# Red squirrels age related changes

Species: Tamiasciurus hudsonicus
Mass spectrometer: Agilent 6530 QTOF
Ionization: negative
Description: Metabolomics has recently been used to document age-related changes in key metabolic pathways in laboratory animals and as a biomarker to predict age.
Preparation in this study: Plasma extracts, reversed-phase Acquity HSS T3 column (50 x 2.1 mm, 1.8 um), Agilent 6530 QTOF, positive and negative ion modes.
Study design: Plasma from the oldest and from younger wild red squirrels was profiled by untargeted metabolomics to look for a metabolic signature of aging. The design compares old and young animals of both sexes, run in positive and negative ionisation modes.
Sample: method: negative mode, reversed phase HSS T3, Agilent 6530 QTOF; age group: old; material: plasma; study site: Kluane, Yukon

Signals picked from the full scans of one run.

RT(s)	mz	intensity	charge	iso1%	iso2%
1211	634.264	2.9e3	1	46	-
1211	219.847	1.3e3	-	-	-
1211	265.853	1.3e3	-	-	-
1212	257.175	6.2e3	1	21	-
1212	437.217	4.5e3	1	31	-
1212	558.248	2.0e3	-	-	-
1213	160.842	2.3e3	-	-	-
1213	557.253	1.4e3	-	-	-
1214	403.213	2.8e3	1	25	-
1214	209.118	2.8e3	-	-	-
1214	436.090	2.2e3	-	-	-
1214	371.198	2.1e3	-	-	-
1214	472.053	2.0e3	-	-	-
1214	409.137	1.8e3	1	44	-
1214	428.107	1.6e3	-	-	-
1214	381.228	1.3e3	-	-	-
1215	347.194	6.9e3	1	21	-
1215	391.286	5.7e3	1	28	-
1215	369.178	2.2e3	1	29	-
1215	233.153	1.4e3	-	-	-
1215	379.212	4.3e3	1	26	-
1216	373.201	2.9e3	1	32	-
1216	134.865	1.7e3	-	-	-
1217	580.326	5.6e3	1	38	-
1217	279.867	1.8e3	-	-	-
1217	570.296	1.3e3	1	37	42
1218	471.256	1.4e3	1	29	-
1218	243.197	2.5e3	1	18	-
1218	604.325	2.2e3	1	37	-
1219	235.858	1.3e3	-	-	-
1219	217.865	1.5e3	-	-	-
1220	246.075	1.4e3	-	-	-
1220	215.165	1.8e3	-	-	-
1221	596.320	3.7e3	1	33	12
1221	178.976	1.4e3	-	-	-
1221	413.228	2.5e3	-	-	-
1222	609.363	1.5e3	-	-	-
1222	454.296	1.4e3	-	-	-
1222	283.190	1.3e3	-	-	-
1223	271.835	1.7e3	-	-	-
1223	397.223	3.6e3	1	21	-
1223	134.865	1.3e3	-	-	-
1224	313.238	6.6e3	1	19	-
1224	195.138	1.7e3	-	-	-
1224	341.231	1.7e3	-	-	-
1225	453.213	2.7e3	1	28	-
1225	449.219	3.0e3	1	33	-
1225	665.389	1.2e3	1	38	-
1226	582.341	2.4e3	-	-	-
1226	350.237	1.4e3	-	-	-
1226	271.192	2.4e3	-	-	-
1227	349.238	4.0e3	-	-	-
1227	257.131	3.2e3	-	-	-
1227	675.412	2.3e3	1	40	-
1227	146.934	1.2e3	-	-	-
1228	315.197	2.8e3	-	-	-
1228	209.833	1.2e3	-	-	-
1229	239.163	1.9e3	-	-	-
1229	281.864	1.2e3	-	-	-
1229	239.166	1.5e3	-	-	-
1230	485.258	2.1e3	-	-	-
1231	831.415	3.6e3	1	50	21
1231	475.307	3.1e3	1	42	12
1231	136.890	1.6e3	-	-	-
1232	279.197	4.9e3	1	19	-
1232	612.319	2.0e3	1	55	-
1232	433.203	1.4e3	1	24	56
1232	465.211	3.8e3	1	28	-
1233	455.185	1.6e3	-	-	-
1234	405.229	3.2e3	1	26	-
1234	395.201	1.3e3	1	28	-
1235	604.326	3.4e3	1	34	11
1235	242.946	2.0e3	-	-	-
1235	134.864	1.5e3	-	-	-
1236	667.406	4.4e3	1	47	-
1236	407.277	2.4e3	-	-	-
1236	241.180	2.0e3	-	-	-
1236	453.187	1.9e3	-	-	-
1236	570.300	1.5e3	1	38	55
1237	385.200	5.8e3	1	26	-
1237	623.378	2.3e3	1	37	-
1237	375.172	1.6e3	1	29	-
1237	213.150	2.7e3	-	-	-
1237	447.169	1.7e3	-	-	-
1237	217.865	1.2e3	-	-	-
1238	389.219	4.4e3	1	22	-
1238	289.123	1.7e3	-	-	-
1238	293.179	1.4e3	-	-	-
1239	243.195	1.5e3	-	-	-
1239	215.869	2.1e3	-	-	-
1239	516.274	1.5e3	1	34	-
1240	403.212	5.7e3	1	23	-
1240	393.183	1.9e3	1	32	-
1241	371.200	4.6e3	1	25	41
1241	315.198	3.3e3	1	31	-
1242	391.285	4.2e3	1	31	-
1242	209.120	1.3e3	-	-	-
1242	392.286	1.3e3	-	-	-
1242	377.198	1.7e3	-	-	-
1243	288.620	4.7e3	-	-	-
1243	811.448	2.4e3	1	48	14
1244	367.246	2.1e3	1	26	-
1244	280.622	1.4e3	-	-	-
1245	389.223	2.2e3	-	-	-
1245	287.612	1.4e3	-	-	-
1246	246.075	1.3e3	-	-	-
1247	582.340	3.5e3	1	37	-
1247	251.165	2.8e3	-	-	-
1247	207.175	1.6e3	-	-	-
1247	361.220	1.4e3	1	25	-
1248	381.230	2.1e3	1	22	-
1248	269.212	1.8e3	-	-	-
1248	219.848	1.2e3	-	-	-
1249	315.197	7.7e3	1	22	-
1249	373.223	6.6e3	1	21	-
1249	580.326	4.3e3	1	37	-
1249	383.189	1.6e3	-	-	-
1250	247.083	2.2e3	-	-	-
1250	233.861	1.8e3	-	-	-
1250	444.333	1.8e3	-	-	-
1250	242.947	1.7e3	-	-	-
1250	257.211	1.7e3	-	-	-
1250	345.099	1.6e3	1	26	-
1251	417.226	3.1e3	1	23	-
1251	385.210	1.7e3	1	18	-
1251	253.180	3.4e3	1	27	-
1252	604.326	1.2e3	-	-	-
1253	315.253	7.0e3	1	19	-
1253	457.207	1.3e3	-	-	-
1254	175.022	1.7e3	-	-	-
1254	102.955	2.5e3	-	-	-
1254	164.926	2.2e3	-	-	-
1255	209.834	1.3e3	-	-	-
1256	190.927	1.3e3	-	-	-
1258	445.295	7.2e3	1	32	6
1258	582.341	1.6e3	1	31	-
1258	513.285	1.3e3	1	40	-
1259	361.228	1.3e3	-	-	-
1259	329.232	1.8e3	1	29	-
1259	620.320	1.3e3	-	-	-
1260	301.156	1.5e3	-	-	-
1261	381.166	1.9e3	-	-	-
1261	811.449	1.7e3	1	57	17
1261	289.122	1.7e3	-	-	-
1261	313.181	6.3e3	1	23	-
1262	313.235	6.3e3	1	25	-
1262	373.223	1.9e3	1	27	-
1262	246.073	1.2e3	-	-	-
1263	242.944	2.2e3	-	-	-
1263	604.325	1.2e3	-	-	-
1263	377.269	1.6e3	-	-	-
1263	146.931	1.2e3	-	-	-
1264	537.380	3.3e3	1	48	-
1264	580.327	2.4e3	1	32	-
1264	527.350	1.9e3	1	43	59
1264	367.247	1.5e3	-	-	-
1264	301.157	1.3e3	1	30	-
1265	602.311	2.2e3	1	31	-
1265	621.362	2.1e3	1	39	-
1265	385.202	1.8e3	-	-	-
1265	361.224	3.7e3	1	25	-
1266	376.226	5.6e3	-	-	-
1266	377.261	2.4e3	-	-	-
1266	651.408	1.7e3	1	43	-
1266	473.276	1.5e3	1	32	-
1266	379.250	1.4e3	-	-	-
1267	913.480	1.3e3	1	45	-
1267	335.223	5.3e3	1	21	-
1267	136.892	1.5e3	-	-	-
1268	403.218	1.5e3	-	-	-
1269	623.378	2.4e3	1	40	-
1269	229.181	1.3e3	-	-	-
1270	377.266	2.0e3	-	-	-
1270	635.417	1.5e3	1	45	-
1270	484.218	1.4e3	-	-	-
1270	293.210	1.6e3	1	24	-
1270	426.135	1.2e3	-	-	-
1271	295.227	4.2e3	1	16	-
1272	610.306	1.9e3	1	41	-
1272	421.258	1.7e3	-	-	-
1273	385.201	6.8e3	1	28	-
1273	635.428	2.0e3	-	-	-
1273	413.202	1.4e3	-	-	-
1273	375.215	5.8e3	-	-	-
1273	363.218	2.5e3	1	31	-
1273	447.166	1.3e3	1	33	-
1274	269.212	5.4e3	1	22	-
1274	405.234	1.3e3	-	-	-
1274	395.201	1.3e3	-	-	-
1274	595.383	2.4e3	1	39	-
1274	477.320	1.5e3	1	36	-
1274	357.208	1.3e3	-	-	-
1275	807.416	4.4e3	1	50	19
1275	305.180	3.1e3	-	-	-
1276	452.281	7.6e3	1	32	-
1276	488.258	5.1e3	1	30	40
1276	313.236	4.2e3	1	24	-
1276	458.313	1.6e3	-	-	-
1276	593.369	4.8e3	1	39	-
1277	241.180	1.8e3	-	-	-
